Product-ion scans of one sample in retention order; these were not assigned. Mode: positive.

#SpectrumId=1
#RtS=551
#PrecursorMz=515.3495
peak|Mass|rel. int.
1|512.371|100
2|98.984|97
3|512.502|83
4|256.264|65
5|513.511|65
6|172.024|57
7|367.358|47
8|416.202|47
9|267.177|45
10|233.179|42
11|347.320|42
12|117.093|40
13|229.217|40
14|257.267|38
$$$$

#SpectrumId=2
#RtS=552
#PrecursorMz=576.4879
peak|Mass|rel. int.
1|227.200|100
2|228.205|11
3|117.089|10
4|310.312|7
5|255.227|6
6|186.121|6
7|284.282|6
8|560.468|6
9|299.259|6
10|323.318|5
11|367.350|5
12|227.127|5
13|313.196|5
14|157.102|5
$$$$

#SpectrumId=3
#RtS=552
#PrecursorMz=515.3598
peak|Mass|rel. int.
1|515.357|100
2|513.330|14
3|512.502|11
4|283.266|9
5|169.206|9
6|109.103|8
7|133.087|7
8|145.122|7
9|87.046|7
10|513.386|7
11|349.185|7
12|160.079|6
13|227.175|6
14|274.274|6
$$$$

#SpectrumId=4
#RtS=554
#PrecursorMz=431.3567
peak|Mass|rel. int.
1|98.984|100
2|116.993|20
3|165.091|13
4|429.372|10
5|429.292|10
6|187.108|8
7|167.070|5
8|359.203|5
9|189.097|4
10|313.240|4
11|116.963|3
12|143.012|3
13|178.095|3
14|267.168|3
$$$$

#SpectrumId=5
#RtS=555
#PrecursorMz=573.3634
peak|Mass|rel. int.
1|227.199|100
2|571.425|20
3|570.577|12
4|196.808|11
5|215.134|11
6|434.849|10
7|298.249|9
8|472.263|9
9|137.109|8
10|323.300|8
11|500.367|8
12|231.078|8
13|246.019|8
14|555.430|8
$$$$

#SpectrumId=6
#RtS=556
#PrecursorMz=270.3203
peak|Mass|rel. int.
1|270.317|100
2|251.169|5
3|234.884|4
4|85.102|3
5|109.099|3
6|192.141|3
$$$$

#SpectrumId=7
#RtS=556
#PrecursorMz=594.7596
peak|Mass|rel. int.
1|117.091|100
2|310.309|50
3|175.132|45
4|327.338|39
5|215.147|36
6|115.073|19
7|108.085|17
8|227.199|16
9|87.030|15
10|311.295|14
11|99.080|14
12|264.277|13
13|312.294|13
14|592.357|13
$$$$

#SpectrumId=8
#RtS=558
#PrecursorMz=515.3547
peak|Mass|rel. int.
1|515.353|100
2|227.202|40
3|512.495|32
4|284.269|17
5|283.261|16
6|228.204|11
7|442.368|10
8|171.140|10
9|291.113|9
10|97.068|9
11|232.094|8
12|83.085|8
13|363.273|7
14|298.279|7
$$$$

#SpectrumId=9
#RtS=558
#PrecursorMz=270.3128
peak|Mass|rel. int.
1|270.316|100
2|109.104|8
3|238.877|7
4|254.217|6
5|249.222|6
6|125.071|5
7|175.140|4
8|230.145|4
$$$$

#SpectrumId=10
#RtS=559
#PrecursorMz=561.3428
peak|Mass|rel. int.
1|310.312|100
2|282.278|84
3|559.387|70
4|309.330|23
5|124.085|16
6|327.339|15
7|281.296|12
8|299.307|10
9|283.277|8
10|479.319|7
11|559.507|6
12|515.328|5
13|98.984|5
14|516.333|5
$$$$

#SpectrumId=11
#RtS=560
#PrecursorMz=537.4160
peak|Mass|rel. int.
1|282.283|100
2|537.418|34
3|479.322|20
4|198.906|18
5|283.287|14
6|281.310|14
7|252.269|12
8|299.309|12
9|327.181|11
10|535.315|10
11|535.842|10
12|281.246|9
13|533.802|9
14|534.400|9
$$$$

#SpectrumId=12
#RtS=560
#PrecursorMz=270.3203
peak|Mass|rel. int.
1|254.259|100
2|193.124|50
3|93.067|43
4|268.251|40
5|268.086|38
$$$$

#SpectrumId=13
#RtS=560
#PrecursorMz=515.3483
peak|Mass|rel. int.
1|515.354|100
2|513.506|12
3|231.067|9
4|227.206|8
5|512.861|7
6|139.071|6
7|133.083|6
8|319.998|6
9|169.200|6
10|176.961|6
11|177.109|5
12|283.264|5
13|282.116|5
14|470.310|5
$$$$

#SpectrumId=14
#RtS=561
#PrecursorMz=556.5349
peak|Mass|rel. int.
1|124.089|100
2|554.418|99
3|538.520|69
4|203.123|44
5|539.522|39
6|87.044|38
7|284.301|35
8|479.489|26
9|145.091|24
10|267.242|23
11|520.510|22
12|288.300|20
13|282.280|19
14|327.200|19
$$$$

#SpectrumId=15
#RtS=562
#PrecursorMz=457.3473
peak|Mass|rel. int.
1|457.341|100
2|412.279|11
3|454.524|10
4|167.109|9
5|413.405|9
6|455.385|8
7|139.001|7
8|455.120|7
9|168.134|6
10|389.020|6
11|455.273|6
12|119.086|6
13|454.433|6
14|437.189|5
$$$$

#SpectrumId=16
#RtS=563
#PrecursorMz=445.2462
peak|Mass|rel. int.
1|445.242|100
2|443.321|39
3|399.235|15
4|400.236|9
5|385.262|7
6|81.069|6
7|227.023|6
8|139.060|6
9|443.278|6
10|387.340|5
11|343.191|5
12|87.045|4
13|443.144|4
14|443.440|3
$$$$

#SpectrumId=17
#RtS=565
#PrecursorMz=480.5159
peak|Mass|rel. int.
1|480.517|100
2|98.983|19
3|228.233|8
4|283.170|7
5|311.139|6
6|465.389|4
7|435.367|4
8|87.045|4
9|256.266|3
10|478.452|3
11|116.995|3
12|437.359|3
13|99.992|3
14|100.981|3
$$$$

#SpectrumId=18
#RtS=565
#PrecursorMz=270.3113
peak|Mass|rel. int.
1|270.315|100
2|168.029|7
3|239.122|7
4|254.209|5
5|109.100|5
6|268.193|5
7|240.142|4
$$$$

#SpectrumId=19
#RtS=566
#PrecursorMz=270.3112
peak|Mass|rel. int.
1|213.021|100
2|99.116|94
3|254.028|61
4|161.133|50
$$$$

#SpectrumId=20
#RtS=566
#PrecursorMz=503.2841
peak|Mass|rel. int.
1|503.287|100
2|457.288|15
3|501.354|14
4|287.156|10
5|459.280|8
6|149.131|7
7|307.769|7
8|487.309|7
9|501.296|7
10|485.356|7
11|495.440|6
12|99.079|6
13|500.351|6
14|411.277|6
$$$$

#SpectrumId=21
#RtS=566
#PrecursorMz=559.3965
peak|Mass|rel. int.
1|124.087|100
2|515.317|60
3|557.536|42
4|556.536|31
5|87.043|27
6|539.517|24
7|556.406|20
8|171.140|19
9|177.119|19
10|556.371|18
11|498.446|17
12|538.527|17
13|152.153|16
14|449.967|16
$$$$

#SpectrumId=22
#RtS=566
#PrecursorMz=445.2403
peak|Mass|rel. int.
1|445.242|100
2|443.334|72
3|443.231|14
4|133.088|11
5|107.088|9
6|443.283|9
7|399.231|9
8|175.136|8
9|189.170|7
10|135.115|7
11|230.116|7
12|374.065|7
13|406.939|7
14|287.239|6
$$$$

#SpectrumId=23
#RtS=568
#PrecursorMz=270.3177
peak|Mass|rel. int.
1|270.316|100
2|213.113|6
3|224.172|6
4|98.984|5
5|200.080|4
$$$$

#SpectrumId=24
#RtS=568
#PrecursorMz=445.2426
peak|Mass|rel. int.
1|445.240|100
2|443.331|45
3|443.285|17
4|93.073|10
5|149.060|8
6|399.224|8
7|443.447|6
8|98.985|6
9|359.029|6
10|193.198|5
11|404.299|5
12|207.212|4
13|428.356|4
$$$$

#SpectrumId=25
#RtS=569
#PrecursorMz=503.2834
peak|Mass|rel. int.
1|503.283|100
2|501.335|13
3|311.287|7
4|399.235|7
5|501.380|6
6|180.141|6
7|188.083|6
8|457.267|6
9|170.123|5
10|299.072|5
11|228.206|5
12|360.374|5
13|500.402|5
14|232.831|5
$$$$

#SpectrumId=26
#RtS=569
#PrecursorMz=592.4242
peak|Mass|rel. int.
1|592.432|100
2|255.224|55
3|589.343|51
4|589.394|51
5|255.247|47
6|589.449|46
7|319.847|43
8|283.266|41
9|310.312|41
10|284.264|40
11|309.324|40
12|135.116|38
13|257.242|38
14|576.593|36
$$$$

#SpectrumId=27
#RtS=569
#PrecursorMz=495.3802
peak|Mass|rel. int.
1|98.984|100
2|457.347|23
3|267.170|16
4|435.356|15
5|116.994|10
6|255.232|9
7|478.498|9
8|435.230|7
9|316.941|7
10|493.228|7
11|323.718|6
12|289.154|5
13|326.874|5
14|265.017|5
$$$$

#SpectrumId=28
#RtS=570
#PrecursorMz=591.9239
peak|Mass|rel. int.
1|283.266|100
2|589.366|67
3|589.397|66
4|228.203|55
5|589.436|55
6|309.327|48
7|310.312|48
8|588.546|45
9|204.157|39
10|255.235|39
11|359.739|38
12|308.252|36
13|588.404|35
14|83.083|34
$$$$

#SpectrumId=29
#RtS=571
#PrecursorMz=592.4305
peak|Mass|rel. int.
1|592.423|100
2|283.266|78
3|227.200|69
4|310.312|67
5|589.396|61
6|311.317|52
7|255.234|35
8|312.318|31
9|589.355|31
10|588.798|30
11|210.111|25
12|291.214|25
13|293.213|25
14|590.435|25
$$$$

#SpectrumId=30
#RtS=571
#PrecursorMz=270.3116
peak|Mass|rel. int.
1|270.313|100
2|120.057|8
3|85.096|6
4|124.015|5
$$$$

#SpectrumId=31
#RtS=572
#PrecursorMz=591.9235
peak|Mass|rel. int.
1|591.920|100
2|589.384|80
3|590.404|54
4|227.196|51
5|588.531|42
6|310.311|41
7|157.122|39
8|292.231|38
9|315.217|33
10|239.234|30
11|247.108|28
12|265.171|27
13|576.532|27
14|225.234|25
$$$$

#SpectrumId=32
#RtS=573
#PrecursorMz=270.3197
peak|Mass|rel. int.
1|85.102|100
2|95.086|43
$$$$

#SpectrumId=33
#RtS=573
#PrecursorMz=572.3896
peak|Mass|rel. int.
1|572.386|100
2|570.438|25
3|570.541|22
4|569.312|20
5|133.086|17
6|553.543|17
7|227.205|12
8|570.331|12
9|279.259|11
10|229.139|11
11|284.271|11
12|284.296|10
13|408.100|10
14|158.973|9
$$$$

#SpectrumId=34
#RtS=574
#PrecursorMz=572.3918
peak|Mass|rel. int.
1|572.389|100
2|570.418|19
3|570.538|19
4|552.530|16
5|227.200|12
6|469.317|10
7|163.037|9
8|516.522|8
9|570.831|8
10|85.104|8
11|183.171|8
12|487.318|8
13|534.457|8
14|95.082|7
$$$$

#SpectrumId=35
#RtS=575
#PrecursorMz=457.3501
peak|Mass|rel. int.
1|455.335|100
2|116.064|77
3|268.304|77
4|401.327|46
5|412.284|44
6|455.264|44
7|381.189|41
$$$$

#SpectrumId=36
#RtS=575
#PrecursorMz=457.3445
peak|Mass|rel. int.
1|457.340|100
2|454.323|9
3|215.131|6
4|271.251|6
5|209.091|6
6|119.086|5
7|436.381|5
8|137.055|4
9|455.299|4
10|268.212|3
11|273.200|3
12|156.145|3
13|190.889|3
14|416.975|3
$$$$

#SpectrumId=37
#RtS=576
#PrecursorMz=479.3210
peak|Mass|rel. int.
1|98.984|100
2|479.322|66
3|435.361|20
4|256.265|20
5|267.174|13
6|228.231|10
7|267.198|7
8|311.137|7
9|268.179|6
10|454.799|5
11|88.046|5
12|312.146|5
13|87.045|4
14|245.794|4
$$$$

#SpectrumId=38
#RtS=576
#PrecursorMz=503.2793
peak|Mass|rel. int.
1|503.283|100
2|458.283|13
3|500.371|12
4|457.272|11
5|501.362|7
6|446.317|6
7|333.179|6
8|399.361|6
9|415.280|4
10|433.269|4
$$$$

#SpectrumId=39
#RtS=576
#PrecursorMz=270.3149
peak|Mass|rel. int.
1|270.316|100
2|251.777|6
$$$$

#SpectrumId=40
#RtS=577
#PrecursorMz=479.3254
peak|Mass|rel. int.
1|98.984|100
2|479.323|38
3|435.361|17
4|267.176|14
5|124.935|12
6|256.269|10
7|461.946|6
8|477.327|6
9|125.132|5
10|133.088|5
11|228.233|4
12|284.269|4
13|266.769|4
14|465.370|4
$$$$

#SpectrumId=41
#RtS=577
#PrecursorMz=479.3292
peak|Mass|rel. int.
1|479.324|100
2|98.984|97
3|267.172|27
4|435.367|16
5|311.137|9
6|417.316|8
7|145.050|8
8|474.996|8
9|133.084|7
10|243.217|7
11|436.366|7
12|254.251|6
13|311.217|6
14|472.713|6
$$$$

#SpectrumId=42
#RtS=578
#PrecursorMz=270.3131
peak|Mass|rel. int.
1|270.316|100
2|218.156|5
3|233.105|4
4|119.097|2
$$$$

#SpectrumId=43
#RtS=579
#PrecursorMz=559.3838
peak|Mass|rel. int.
1|559.377|100
2|124.084|30
3|87.042|15
4|515.319|13
5|177.163|10
6|169.085|8
7|536.859|8
8|126.086|8
9|557.359|8
10|391.170|7
11|516.330|7
12|553.733|6
13|305.133|6
14|544.497|6
$$$$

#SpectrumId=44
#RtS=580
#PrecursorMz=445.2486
peak|Mass|rel. int.
1|443.294|100
2|443.333|95
3|399.237|43
4|436.805|41
5|401.236|31
6|353.207|29
7|257.064|25
8|87.043|24
9|341.174|20
$$$$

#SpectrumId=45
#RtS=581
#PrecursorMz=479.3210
peak|Mass|rel. int.
1|98.984|100
2|479.323|64
3|311.139|13
4|435.359|11
5|267.162|8
6|268.176|6
7|316.786|5
8|256.265|4
9|219.209|4
10|179.114|4
11|227.215|4
12|333.149|4
13|473.417|3
14|475.302|3
$$$$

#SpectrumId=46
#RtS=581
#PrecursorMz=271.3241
peak|Mass|rel. int.
1|85.100|100
2|172.137|36
$$$$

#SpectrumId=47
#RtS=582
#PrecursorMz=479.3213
peak|Mass|rel. int.
1|98.984|100
2|479.325|100
3|311.134|26
4|267.170|13
5|256.263|12
6|435.359|11
7|436.367|9
8|85.100|8
9|100.987|7
10|98.963|7
11|259.241|7
12|116.994|6
13|228.238|6
14|283.177|6
$$$$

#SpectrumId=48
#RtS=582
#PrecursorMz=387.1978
peak|Mass|rel. int.
1|387.199|100
2|341.198|22
3|121.067|11
4|385.259|11
5|339.349|9
6|385.187|6
7|177.110|5
8|385.312|5
9|183.067|5
10|357.258|5
$$$$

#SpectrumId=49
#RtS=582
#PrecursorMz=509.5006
peak|Mass|rel. int.
1|509.507|100
2|254.250|49
3|282.280|22
4|507.348|19
5|255.254|17
6|310.310|14
7|271.270|14
8|506.847|14
9|283.285|12
10|281.296|11
11|465.376|11
12|299.321|10
13|226.230|10
14|85.103|9
$$$$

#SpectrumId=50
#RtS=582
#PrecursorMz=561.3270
peak|Mass|rel. int.
1|561.328|100
2|559.375|84
3|282.273|24
4|559.514|23
5|124.085|22
6|515.331|13
7|558.370|13
8|516.327|10
9|299.307|9
10|310.306|9
11|558.474|9
12|87.035|8
13|514.082|8
14|309.186|8
$$$$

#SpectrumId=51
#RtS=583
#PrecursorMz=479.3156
peak|Mass|rel. int.
1|98.984|100
2|267.173|17
3|435.352|10
4|268.176|10
5|311.137|9
6|435.380|9
7|228.241|8
8|268.793|6
9|258.269|6
10|87.045|6
11|272.266|6
12|365.224|5
13|253.143|5
14|283.272|5
$$$$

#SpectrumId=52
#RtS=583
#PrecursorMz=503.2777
peak|Mass|rel. int.
1|503.285|100
2|197.113|9
3|501.327|9
4|185.130|7
5|500.372|7
6|357.183|7
7|399.235|5
8|499.317|5
9|457.277|5
10|500.345|4
11|501.378|4
$$$$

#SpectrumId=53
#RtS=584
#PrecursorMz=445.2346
peak|Mass|rel. int.
1|445.239|100
2|443.331|37
3|443.283|8
4|255.233|7
5|399.237|7
6|429.420|7
7|139.078|6
8|125.980|5
9|201.117|5
10|193.089|5
11|277.179|4
12|404.976|4
13|371.227|4
14|441.438|3
$$$$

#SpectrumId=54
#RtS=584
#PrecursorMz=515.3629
peak|Mass|rel. int.
1|515.355|100
2|283.262|16
3|343.164|13
4|477.824|10
5|512.516|9
6|256.261|9
7|87.041|9
8|309.282|9
9|421.259|9
10|286.096|8
11|513.366|8
12|468.427|8
13|512.365|7
14|401.357|7
$$$$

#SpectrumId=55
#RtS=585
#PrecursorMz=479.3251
peak|Mass|rel. int.
1|479.327|100
2|98.984|74
3|435.355|7
4|116.992|7
5|267.172|7
6|476.300|5
7|124.940|5
8|311.138|4
9|87.047|4
10|167.802|4
11|231.152|4
12|446.788|3
13|228.236|3
14|309.188|3
$$$$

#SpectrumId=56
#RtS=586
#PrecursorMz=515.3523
peak|Mass|rel. int.
1|515.355|100
2|283.263|13
3|159.120|10
4|512.512|8
5|381.302|7
6|284.279|6
7|512.393|6
8|411.271|6
9|99.078|6
10|513.504|5
11|467.403|4
12|471.296|4
13|513.396|4
14|428.270|4
$$$$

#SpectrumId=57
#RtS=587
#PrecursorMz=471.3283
peak|Mass|rel. int.
1|471.327|100
2|469.312|10
3|215.070|8
4|427.290|8
5|330.285|6
6|98.987|6
7|188.901|6
8|461.265|5
9|469.377|4
$$$$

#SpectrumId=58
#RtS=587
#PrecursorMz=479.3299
peak|Mass|rel. int.
1|479.324|100
2|98.985|62
3|267.170|17
4|124.933|11
5|435.350|11
6|177.110|9
7|351.008|7
8|268.175|7
9|85.098|6
10|458.015|6
11|107.965|6
12|462.380|6
13|133.073|5
14|459.356|4
$$$$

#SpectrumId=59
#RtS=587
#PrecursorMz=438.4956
peak|Mass|rel. int.
1|98.984|100
2|116.994|14
3|268.177|6
4|371.003|4
5|436.413|4
6|99.988|4
7|203.127|3
8|223.091|3
9|319.179|3
10|100.989|2
11|83.007|2
12|80.973|2
13|267.177|2
14|398.969|2
$$$$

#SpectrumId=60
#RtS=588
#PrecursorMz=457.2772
peak|Mass|rel. int.
1|457.277|100
2|85.033|31
3|417.225|27
4|287.024|16
5|454.541|16
6|455.367|16
7|455.525|14
8|239.110|14
9|429.053|12
$$$$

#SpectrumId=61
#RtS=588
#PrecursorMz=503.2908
peak|Mass|rel. int.
1|503.284|100
2|501.373|16
3|457.278|14
4|487.242|5
5|403.234|5
6|284.153|5
7|395.383|5
8|458.281|4
9|401.217|3
10|495.831|3
$$$$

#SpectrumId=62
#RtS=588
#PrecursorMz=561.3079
peak|Mass|rel. int.
1|559.382|100
2|124.092|40
3|515.323|31
4|282.283|14
5|225.117|13
6|558.369|11
7|97.098|10
8|425.086|10
9|557.898|9
10|184.065|9
11|469.330|9
12|500.009|9
13|559.306|8
14|559.272|8
$$$$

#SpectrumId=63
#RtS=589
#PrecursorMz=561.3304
peak|Mass|rel. int.
1|559.382|100
2|561.324|98
3|124.088|21
4|559.520|8
5|515.308|7
6|203.184|5
7|311.156|5
8|227.201|4
9|124.041|4
10|310.312|4
11|327.331|4
12|464.759|4
13|435.348|4
14|250.130|3
$$$$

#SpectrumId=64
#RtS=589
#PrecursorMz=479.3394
peak|Mass|rel. int.
1|98.985|100
2|436.355|67
3|435.356|63
4|210.114|44
5|305.063|43
6|126.053|39
7|267.164|33
8|436.975|30
9|346.812|27
10|160.096|25
11|467.864|25
12|420.313|24
13|460.271|24
14|477.268|24
$$$$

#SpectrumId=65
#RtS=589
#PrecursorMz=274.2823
peak|Mass|rel. int.
1|200.923|100
2|106.085|93
3|206.067|59
$$$$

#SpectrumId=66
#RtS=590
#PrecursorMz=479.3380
peak|Mass|rel. int.
1|98.984|100
2|477.405|19
3|268.173|15
4|341.361|15
5|124.937|14
6|116.992|12
7|303.181|9
8|329.158|9
9|476.426|8
10|293.136|8
$$$$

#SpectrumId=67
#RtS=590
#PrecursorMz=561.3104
peak|Mass|rel. int.
1|559.383|100
2|559.513|23
3|457.269|10
4|124.087|8
5|401.251|7
6|516.313|7
7|559.173|7
8|547.364|6
9|125.086|6
10|310.313|6
11|515.322|6
12|141.126|6
13|119.087|5
14|469.329|5
$$$$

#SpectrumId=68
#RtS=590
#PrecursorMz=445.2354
peak|Mass|rel. int.
1|445.242|100
2|443.306|21
3|399.242|9
4|400.252|5
5|90.048|4
6|227.206|4
7|146.092|4
8|299.167|3
9|343.002|3
10|401.421|2
$$$$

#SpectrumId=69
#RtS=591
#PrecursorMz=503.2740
peak|Mass|rel. int.
1|501.338|100
2|501.303|96
3|501.386|52
4|459.304|43
5|399.237|41
6|460.954|32
7|303.295|28
8|457.272|27
9|89.059|26
10|121.104|23
11|341.189|23
12|212.103|21
13|457.246|21
14|483.364|18
$$$$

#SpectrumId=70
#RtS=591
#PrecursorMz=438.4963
peak|Mass|rel. int.
1|98.984|100
2|100.990|8
3|267.171|8
4|116.992|7
5|117.092|4
6|326.122|4
7|135.117|3
8|85.101|3
9|184.203|3
10|177.160|3
11|99.116|2
12|80.973|2
13|243.285|2
14|259.139|2
$$$$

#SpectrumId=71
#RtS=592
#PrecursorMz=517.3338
peak|Mass|rel. int.
1|515.358|100
2|479.327|19
3|411.764|8
4|311.112|7
5|469.260|6
6|329.141|6
7|355.243|6
8|477.004|6
9|98.981|5
10|457.349|5
11|287.140|5
12|427.265|5
13|515.267|5
14|515.534|5
$$$$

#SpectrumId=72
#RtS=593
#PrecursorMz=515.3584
peak|Mass|rel. int.
1|515.358|100
2|513.358|20
3|513.397|18
4|512.496|18
5|347.152|14
6|512.280|11
7|513.517|10
8|384.474|9
9|411.277|9
10|256.265|9
11|472.974|8
12|470.350|7
$$$$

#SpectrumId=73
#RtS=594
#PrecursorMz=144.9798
peak|Mass|rel. int.
1|121.966|100
2|144.982|46
3|131.962|25
4|123.967|5
5|85.038|4
$$$$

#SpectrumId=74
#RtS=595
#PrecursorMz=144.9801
peak|Mass|rel. int.
1|121.967|100
2|144.983|16
3|131.959|14
4|123.964|5
$$$$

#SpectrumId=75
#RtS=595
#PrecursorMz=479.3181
peak|Mass|rel. int.
1|98.984|100
2|227.208|19
3|311.139|17
4|267.781|15
5|235.216|13
6|419.180|12
7|221.811|12
8|80.944|11
9|171.118|10
10|435.298|10
11|267.168|9
12|311.294|8
13|89.063|8
14|269.179|8
$$$$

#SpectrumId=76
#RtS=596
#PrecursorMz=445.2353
peak|Mass|rel. int.
1|399.234|100
2|443.341|47
3|443.281|44
4|415.424|32
5|234.180|28
6|400.165|26
7|427.508|26
8|443.224|24
9|267.264|20
$$$$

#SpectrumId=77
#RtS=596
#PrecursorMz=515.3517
peak|Mass|rel. int.
1|515.358|100
2|512.500|9
3|189.923|9
4|222.971|9
5|359.181|8
6|386.984|7
7|506.286|7
8|327.312|6
9|450.079|6
10|457.345|6
11|165.092|6
12|256.253|5
13|421.171|5
14|489.328|5
$$$$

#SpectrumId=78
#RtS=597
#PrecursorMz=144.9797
peak|Mass|rel. int.
1|121.967|100
2|144.981|27
3|131.962|21
4|133.960|5
$$$$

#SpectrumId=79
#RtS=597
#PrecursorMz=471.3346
peak|Mass|rel. int.
1|471.330|100
2|469.210|10
3|184.889|8
4|185.180|8
5|429.268|8
6|309.007|7
7|238.088|6
8|468.232|6
9|399.314|6
10|427.290|5
$$$$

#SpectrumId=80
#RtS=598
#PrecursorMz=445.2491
peak|Mass|rel. int.
1|443.298|100
2|443.331|82
3|399.234|37
4|266.973|30
5|397.137|27
6|218.917|18
7|429.438|17
8|175.042|16
9|269.176|14
10|341.194|14
11|227.023|13
12|342.768|13
13|342.854|12
$$$$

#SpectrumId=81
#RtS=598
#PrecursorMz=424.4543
peak|Mass|rel. int.
1|424.449|100
2|233.072|10
3|422.250|9
4|90.976|7
5|317.287|7
6|377.319|7
7|379.264|6
8|200.204|6
$$$$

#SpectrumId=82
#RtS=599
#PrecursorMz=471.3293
peak|Mass|rel. int.
1|471.332|100
2|468.536|16
3|469.318|10
4|119.134|8
5|303.139|5
$$$$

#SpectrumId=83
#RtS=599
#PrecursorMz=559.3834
peak|Mass|rel. int.
1|559.379|100
2|124.086|10
3|98.986|6
4|487.381|6
5|499.599|5
6|282.817|5
7|265.277|5
8|516.335|5
9|556.430|5
10|540.418|4
11|517.326|4
12|557.365|4
13|261.125|4
14|290.935|4
$$$$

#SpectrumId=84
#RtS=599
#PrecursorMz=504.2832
peak|Mass|rel. int.
1|504.279|100
2|457.276|67
3|466.972|29
4|502.489|25
5|438.143|24
6|502.357|23
7|187.150|22
8|501.822|21
9|367.065|18
10|256.263|15
11|341.181|14
12|416.162|14
$$$$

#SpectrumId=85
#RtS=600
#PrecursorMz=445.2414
peak|Mass|rel. int.
1|445.239|100
2|443.333|21
3|443.289|11
4|399.238|11
5|316.970|6
6|353.234|5
7|281.061|5
8|443.195|5
9|400.241|4
10|263.002|4
11|175.112|3
12|299.145|3
$$$$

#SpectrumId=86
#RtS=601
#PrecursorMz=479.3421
peak|Mass|rel. int.
1|98.984|100
2|116.995|48
3|402.188|26
4|441.115|24
5|311.134|23
6|134.090|21
7|175.040|19
8|124.934|18
9|436.355|18
10|253.810|16
11|235.039|15
12|277.139|15
13|408.993|14
14|435.359|14
$$$$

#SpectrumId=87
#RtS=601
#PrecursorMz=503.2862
peak|Mass|rel. int.
1|503.287|100
2|457.278|24
3|501.324|15
4|458.276|14
5|437.181|10
6|484.334|10
7|281.054|10
8|122.031|7
9|229.081|7
10|308.274|7
11|376.253|6
12|500.275|6
13|411.279|6
14|135.003|5
$$$$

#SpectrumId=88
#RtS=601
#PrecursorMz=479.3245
peak|Mass|rel. int.
1|479.326|100
2|98.982|10
3|283.261|7
4|349.687|6
5|477.306|6
6|336.072|5
7|124.936|4
8|227.202|4
9|341.302|4
10|435.362|4
11|436.346|4
12|311.132|3
13|477.266|3
14|417.223|3
$$$$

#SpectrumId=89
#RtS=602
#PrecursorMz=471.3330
peak|Mass|rel. int.
1|471.330|100
2|469.316|9
3|469.208|8
4|204.135|7
5|311.181|7
6|171.009|6
7|452.327|6
8|401.410|6
9|306.982|5
10|259.886|5
11|468.550|5
12|451.366|4
$$$$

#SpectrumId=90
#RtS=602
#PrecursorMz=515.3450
peak|Mass|rel. int.
1|513.343|100
2|228.240|97
3|469.313|83
4|512.225|78
5|327.199|75
6|513.388|72
7|512.375|69
8|489.810|67
9|195.095|61
10|231.065|61
11|255.231|56
12|428.059|56
13|513.493|56
14|457.348|47
$$$$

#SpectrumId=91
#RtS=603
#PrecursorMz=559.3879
peak|Mass|rel. int.
1|559.387|100
2|124.086|26
3|515.316|10
4|183.064|9
5|557.365|9
6|124.029|8
7|253.162|8
8|436.660|7
9|328.312|6
10|517.336|6
11|525.316|6
12|557.453|6
13|437.251|5
14|489.528|5
$$$$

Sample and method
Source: Homo sapiens
MS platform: maXis impact HD
Study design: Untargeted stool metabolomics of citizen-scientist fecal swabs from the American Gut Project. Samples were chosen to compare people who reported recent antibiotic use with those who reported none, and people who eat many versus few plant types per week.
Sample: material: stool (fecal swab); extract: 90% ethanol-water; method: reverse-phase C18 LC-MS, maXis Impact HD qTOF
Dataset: American Gut Phase 1 - Metabolomics
Repository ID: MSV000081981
